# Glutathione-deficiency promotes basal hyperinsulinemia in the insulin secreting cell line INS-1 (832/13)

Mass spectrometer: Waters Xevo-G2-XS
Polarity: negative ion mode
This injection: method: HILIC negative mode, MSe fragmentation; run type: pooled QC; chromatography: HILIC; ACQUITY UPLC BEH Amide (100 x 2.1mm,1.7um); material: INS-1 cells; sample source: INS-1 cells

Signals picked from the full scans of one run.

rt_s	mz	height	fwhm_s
56	273.063	1.1e4	8
56	269.246	9.5e3	13
56	837.570	6.5e3	7
56	449.356	6.4e3	8
56	146.023	5.4e3	39
56	99.924	4.8e3	37
56	887.654	4.5e3	7
56	422.326	4.3e3	10
56	1000.693	4.0e3	6
56	933.634	3.4e3	14
56	957.641	2.6e3	9
57	872.636	7.0e4	5
57	976.699	6.2e4	4
57	974.688	4.7e4	4
57	225.111	4.0e4	8
57	211.094	4.0e4	7
57	978.713	3.3e4	4
57	922.654	3.1e4	4
57	898.654	3.0e4	5
57	295.263	2.7e4	15
57	204.122	2.6e4	8
57	860.636	1.4e4	14
57	271.229	1.2e4	4
57	269.249	9.4e3	19
57	1002.724	9.1e3	7
57	972.666	7.6e3	6
57	349.168	6.6e3	6
57	209.092	5.7e3	20
57	884.634	4.8e3	21
57	1015.818	4.7e3	12
57	998.683	4.2e3	5
57	1063.816	4.2e3	28
57	937.674	4.1e3	8
57	962.686	3.8e3	11
57	661.464	3.2e3	12
57	957.632	3.2e3	14
57	958.652	2.6e3	4
57	168.103	2.5e3	5
58	185.012	3.0e4	5
58	421.327	9.2e3	8
58	361.115	4.7e3	8
58	459.324	2.8e3	57
58	960.670	2.5e3	10
60	140.984	4.5e4	12
60	427.319	9.0e3	16
60	1090.841	5.0e3	37
60	692.513	3.7e3	52
60	118.028	2.5e3	10
61	810.467	2.8e4	10
62	96.959	1.2e4	12
62	368.976	5.7e3	14
62	299.145	4.8e3	22
62	848.558	2.8e4	34
62	910.498	4.7e3	10
62	117.927	4.1e3	31
62	141.090	3.5e3	13
62	655.438	3.2e3	10
62	405.141	3.1e3	6
63	129.090	3.1e4	6
63	232.925	7.9e3	16
63	902.594	7.1e3	11
63	251.110	5.3e3	7
63	930.623	4.2e3	8
63	473.285	3.9e3	22
63	861.625	3.1e3	6
63	1092.856	2.8e3	30
64	248.579	1.3e4	29
64	114.934	5.6e3	30
64	909.635	3.3e3	12
64	445.275	3.3e3	14
65	822.581	2.1e4	16
65	326.189	1.3e4	19
65	241.073	1.1e4	19
65	400.179	4.9e3	6
65	177.092	3.3e3	6
66	236.104	6.7e4	5
66	221.153	4.5e4	5
66	922.647	1.4e4	10
66	220.146	1.4e4	6
66	185.118	1.0e4	30
66	208.068	4.8e3	33
66	363.196	2.8e3	19
67	888.500	3.4e4	10
67	886.492	3.0e4	11
67	200.001	2.3e4	18
67	912.505	9.5e3	10
67	914.517	8.4e3	10
67	792.839	7.7e3	21
67	784.438	5.6e3	10
67	169.048	4.3e3	4
67	858.467	3.8e3	9
67	944.623	3.0e3	28
67	955.626	2.5e3	12
68	862.483	3.1e4	10
68	860.479	2.7e4	11
68	884.482	1.0e4	11
68	268.739	5.0e3	11
69	309.170	1.6e4	8
69	249.080	6.6e3	8
69	327.182	5.9e3	9
69	908.640	5.8e3	12
69	1063.806	3.4e3	7
69	1060.807	2.6e3	7
71	194.012	3.5e4	14
71	273.066	9.1e3	9
71	571.279	8.3e3	6
71	1036.798	5.9e3	36
71	440.193	4.6e3	9
71	972.625	3.9e3	22
71	243.122	3.5e3	8
71	938.651	2.7e3	5
72	871.613	1.9e4	24
72	165.054	1.5e4	11
72	580.354	7.3e3	12
72	317.090	7.3e3	6
72	237.090	4.7e3	16
72	925.660	4.7e3	7
72	1091.854	2.6e3	15
72	281.089	2.6e3	13
72	435.027	2.6e3	10
72	935.608	2.4e3	7
72	458.061	2.4e3	7
73	115.075	4.4e4	6
73	922.652	1.8e4	10
73	398.095	1.6e4	14
73	412.163	1.5e4	5
73	797.582	1.5e4	16
73	552.321	1.3e4	12
73	593.171	1.3e4	9
73	898.651	8.4e3	8
73	241.070	8.4e3	9
73	921.640	8.2e3	32
73	583.314	7.1e3	7
73	837.568	7.0e3	10
73	946.625	5.9e3	13
73	910.623	5.0e3	10
73	635.130	4.8e3	10
73	402.054	3.9e3	16
73	766.676	3.9e3	35
73	378.084	3.7e3	13
73	936.624	3.4e3	9
73	1060.793	3.0e3	20
73	661.469	3.0e3	5
73	915.606	2.6e3	16
73	415.231	2.5e3	6
74	356.048	4.6e4	13
74	332.058	2.2e4	13
74	863.570	8.6e3	20
74	433.332	7.9e3	4
74	898.640	7.6e3	11
74	179.034	3.8e3	21
74	166.060	3.5e3	28
74	391.227	3.4e3	5
74	405.298	2.7e3	14
75	107.035	1.3e4	12
75	338.196	1.1e4	29
75	129.054	1.1e4	10
75	434.024	9.9e3	15
75	719.471	9.9e3	21
75	468.191	7.2e3	10
75	811.558	5.8e3	23
75	327.231	5.0e3	7
75	859.619	4.7e3	14
75	746.791	4.3e3	18
75	297.242	3.9e3	9
75	978.681	3.8e3	14
75	767.827	3.4e3	33
75	980.692	3.4e3	15
75	403.231	3.3e3	10
75	145.049	2.8e3	8
75	938.641	2.5e3	10
76	557.296	6.6e4	8
76	383.316	1.0e4	23
76	952.663	5.7e3	18
76	124.971	5.6e3	63
76	361.118	4.0e3	8
76	285.206	3.7e3	9
76	968.657	3.0e3	16
76	942.644	2.9e3	12
77	211.097	5.6e4	13
77	696.473	8.7e3	8
77	767.039	5.2e3	19
77	976.662	3.1e3	14
77	970.654	3.0e3	8
77	310.137	2.9e3	16
77	1018.673	2.8e3	12
78	167.106	2.8e4	12
78	139.005	1.9e4	18
78	840.869	1.1e4	20
78	722.784	6.7e3	30
78	283.156	5.2e3	8
78	242.104	3.9e3	11
78	543.285	3.6e3	6
78	992.657	3.6e3	11
78	201.150	2.8e3	11
78	436.282	2.7e3	21
78	205.160	2.6e3	91
79	115.032	6.8e3	7
79	826.855	6.3e3	22
79	954.670	2.9e3	7
